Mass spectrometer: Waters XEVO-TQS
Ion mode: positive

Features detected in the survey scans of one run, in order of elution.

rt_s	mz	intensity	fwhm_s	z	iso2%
286	280.310	1.4e7	72	-	-
286	279.995	1.4e7	74	-	-
286	84.779	7.0e6	10	-	-
288	300.038	1.6e7	66	2	-
288	299.723	1.4e7	64	-	-
288	324.366	1.0e7	20	-	-
288	132.562	7.0e6	12	-	-
288	84.716	6.5e6	10	-	-
290	242.933	1.5e7	38	-	-
290	280.247	1.4e7	70	-	-
290	280.121	1.4e7	70	-	-
290	243.311	1.3e7	36	-	-
290	299.660	1.3e7	64	-	-
290	279.806	1.3e7	72	-	-
290	324.051	1.2e7	24	-	-
290	324.114	1.2e7	22	-	-
290	323.988	1.1e7	34	-	-
290	323.799	1.1e7	20	-	-
290	324.303	1.1e7	22	-	-
290	323.925	1.1e7	26	-	-
290	242.618	1.1e7	32	-	-
290	324.240	1.1e7	30	-	-
290	323.736	1.1e7	14	-	-
290	323.673	9.5e6	10	-	-
290	324.429	9.2e6	20	-	-
290	305.773	6.7e6	60	-	-
292	243.248	1.4e7	40	-	-
292	324.177	1.1e7	28	-	-
292	323.862	1.1e7	24	-	-
292	321.089	8.7e6	40	-	-
292	243.437	8.4e6	28	-	-
292	459.050	7.0e6	100	-	-
294	263.166	2.1e7	36	-	-
294	262.977	1.9e7	36	-	-
294	243.059	1.5e7	34	-	-
294	243.185	1.3e7	46	-	-
294	242.744	1.3e7	34	-	-
294	242.681	1.2e7	32	-	-
294	242.807	1.2e7	36	-	-
294	96.693	1.1e7	56	-	-
294	131.490	9.1e6	36	-	-
294	96.567	8.0e6	14	-	-
294	376.741	6.3e6	16	-	-
296	201.017	5.0e7	8	-	-
296	201.080	4.8e7	8	-	-
296	201.143	4.5e7	8	-	-
296	201.206	4.4e7	8	-	-
296	201.269	4.3e7	10	-	-
296	200.891	4.3e7	10	-	-
296	200.765	4.2e7	6	-	-
296	200.828	4.2e7	8	-	-
296	200.954	4.1e7	8	-	-
296	201.332	3.9e7	8	-	-
296	200.702	3.7e7	8	-	-
296	201.395	3.5e7	8	-	-
296	200.639	3.1e7	8	-	-
296	200.576	2.3e7	8	-	-
296	263.229	2.0e7	34	-	-
296	263.040	2.0e7	34	-	-
296	263.355	1.8e7	34	-	-
296	263.418	1.6e7	34	-	-
296	243.122	1.5e7	38	-	-
296	97.198	1.4e7	22	-	-
296	97.261	1.4e7	22	-	-
296	242.870	1.3e7	36	-	-
296	299.596	1.2e7	64	-	-
296	97.324	1.1e7	20	-	-
296	96.756	1.1e7	18	-	-
296	243.374	1.1e7	34	-	-
296	321.026	9.4e6	48	-	-
296	458.986	7.2e6	124	-	-
296	242.555	7.2e6	18	-	-
296	459.554	7.0e6	98	-	-
298	261.779	5.3e7	36	-	-
298	261.842	5.2e7	36	-	-
298	262.409	4.5e7	34	2	-
298	299.155	2.5e7	38	-	-
298	298.966	2.4e7	38	2	-
298	298.777	2.2e7	36	-	-
298	263.292	1.9e7	36	-	-
298	242.996	1.4e7	36	-	-
298	263.481	1.2e7	40	-	-
298	459.491	7.5e6	96	-	-
298	459.680	6.5e6	88	-	-
300	82.573	5.0e7	8	-	-
300	83.392	4.5e7	6	-	-
300	69.019	3.9e7	10	-	-
300	69.208	3.5e7	10	-	-
300	262.473	3.3e7	34	-	-
300	68.641	2.8e7	10	-	-
300	298.903	2.5e7	40	-	-
300	299.281	2.3e7	38	-	-
300	263.103	2.2e7	38	-	-
300	298.588	1.6e7	38	-	-
300	299.407	1.6e7	38	-	-
302	69.082	3.7e7	10	-	-
302	68.767	3.7e7	10	-	-
302	68.893	3.6e7	10	-	-
302	68.956	3.6e7	10	-	-
302	68.830	3.5e7	10	-	-
302	69.145	3.5e7	10	-	-
302	69.271	3.3e7	10	-	-
302	68.704	3.0e7	10	-	-
302	69.334	2.7e7	8	-	-
302	299.029	2.6e7	38	2	-
302	299.092	2.5e7	38	-	-
302	68.578	2.4e7	8	-	-
302	299.218	2.4e7	38	-	-
302	298.840	2.4e7	38	-	-
302	298.651	2.0e7	36	-	-
304	298.714	2.4e7	34	-	-
304	299.344	2.0e7	38	-	-
304	298.525	1.5e7	38	-	-
306	251.757	7.2e6	22	-	-
308	459.239	7.0e6	100	-	-
308	334.766	4.7e6	56	-	-
310	458.923	7.8e6	130	-	-
310	457.852	5.3e6	66	-	-
310	487.157	4.9e6	66	-	-
312	215.136	3.0e7	8	-	-
312	215.010	2.8e7	8	-	-
312	215.073	2.8e7	8	-	-
312	215.199	2.8e7	8	-	-
312	214.947	2.8e7	8	-	-
312	215.262	2.6e7	8	-	-
312	283.461	7.4e6	24	-	-
312	252.136	7.3e6	22	-	-
312	486.905	7.1e6	74	2	-
312	252.262	6.8e6	22	-	-
312	251.884	6.0e6	30	-	-
312	362.686	5.8e6	62	-	-
312	240.097	5.5e6	52	-	-
312	251.631	5.5e6	20	-	-
312	240.349	5.4e6	54	-	-
312	129.221	5.0e6	8	-	-
312	240.412	4.5e6	48	-	-
314	214.632	1.7e7	8	-	-
314	252.073	8.0e6	22	-	-
314	252.325	7.6e6	22	-	-
314	459.365	7.3e6	88	-	-
314	251.820	7.1e6	26	-	-
314	129.095	7.0e6	8	-	-
314	251.947	6.6e6	18	-	-
314	252.010	6.6e6	28	-	-
314	252.388	5.9e6	18	-	-
314	251.694	5.5e6	16	-	-
314	362.749	4.3e6	32	-	-
316	209.211	7.3e6	14	-	-
318	172.463	9.6e6	20	-	-
318	114.470	5.1e6	12	-	-
318	240.475	5.0e6	42	-	-
318	487.031	4.7e6	54	-	-
318	327.266	4.6e6	16	-	-
320	173.093	4.4e7	24	-	-
320	173.030	4.3e7	22	2	-
320	172.967	4.3e7	20	2	-
320	173.156	4.3e7	20	-	-
320	172.904	4.2e7	22	-	-
320	172.841	4.2e7	22	-	-
320	173.282	4.1e7	22	-	-
320	173.219	4.0e7	20	-	-
320	172.778	3.8e7	20	-	-
320	172.715	3.7e7	22	-	-
320	172.652	3.5e7	26	-	-
320	173.345	3.3e7	20	-	-
320	172.589	3.0e7	26	-	-
320	172.526	2.5e7	16	-	-
320	173.409	2.2e7	22	-	-
320	459.743	5.8e6	64	-	-
320	229.192	4.4e6	8	-	-
322	200.891	3.0e7	14	-	-
322	486.842	7.0e6	88	-	-
322	202.215	5.5e6	10	-	-
322	240.538	4.9e6	8	-	-
322	202.152	4.7e6	18	-	-
322	202.278	4.7e6	10	-	-
322	239.845	4.7e6	12	-	-
324	201.080	3.3e7	14	2	-
324	201.143	3.2e7	14	-	-
324	201.269	3.0e7	16	2	-
324	200.954	2.8e7	14	-	-
324	200.828	2.8e7	14	-	-
324	201.332	2.7e7	14	2	-
324	200.702	2.4e7	14	-	-
324	201.395	2.2e7	16	2	-
324	200.639	2.1e7	14	-	-
324	201.458	1.5e7	12	-	-
324	459.428	7.5e6	88	-	-
324	459.617	6.8e6	86	-	-
324	239.971	6.3e6	54	-	-
324	240.160	6.2e6	52	-	-
324	240.034	6.1e6	54	-	-
324	200.513	5.7e6	10	-	-
324	239.908	5.6e6	26	-	-
324	202.341	5.1e6	10	-	-
324	326.698	4.2e6	18	-	-
324	83.077	4.1e6	12	-	-
324	327.076	4.1e6	14	-	-
326	113.083	3.7e7	12	-	-
326	113.146	3.6e7	12	-	-
